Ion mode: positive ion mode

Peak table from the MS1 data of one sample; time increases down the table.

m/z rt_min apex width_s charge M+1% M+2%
130.968 9.60 5.0e1 36 - - -
111.519 9.63 2.0e1 14 - - -
158.004 9.64 2.8e1 17 - - -
143.963 9.65 2.4e1 7 - - -
111.980 9.65 2.4e1 7 - - -
110.018 9.67 3.5e1 24 - - -
194.120 9.68 2.6e1 7 - - -
139.989 9.68 2.6e1 4 - - -
275.200 9.68 1.9e1 3 - - -
182.980 9.68 1.8e1 4 - - -
128.954 9.72 4.9e1 24 - - -
953.085 9.72 2.0e1 3 - - -
115.967 9.73 2.3e1 12 - - -
1191.387 9.74 3.7e1 9 - - -
1179.108 9.74 3.6e1 6 - - -
1191.629 9.75 3.1e1 5 - - -
943.501 9.75 3.0e1 6 - - -
1191.372 9.75 3.0e1 4 - - -
112.961 9.75 2.1e1 7 - - -
953.493 9.77 3.0e1 5 - - -
953.278 9.78 4.2e1 9 1 29 -
1179.372 9.78 5.1e1 12 1 44 -
100.508 9.78 3.1e1 52 - - -
943.903 9.78 2.8e1 5 1 57 -
241.887 9.78 1.6e1 9 - - -
1178.883 9.79 1.9e1 5 - - -
111.517 9.79 1.5e1 5 - - -
943.689 9.81 3.0e1 6 - - -
953.697 9.81 2.6e1 7 - - -
1179.396 9.82 4.3e1 6 1 53 -
953.301 9.82 3.4e1 6 - - -
1191.104 9.82 2.2e1 4 - - -
154.993 9.82 1.7e1 4 - - -
141.961 9.83 5.8e1 25 - - -
1179.133 9.83 3.6e1 11 - - -
1191.635 9.83 3.0e1 3 - - -
1179.876 9.83 3.7e1 12 - - -
953.100 9.83 2.5e1 3 - - -
113.965 9.84 5.9e1 27 - - -
953.494 9.85 3.0e1 4 - - -
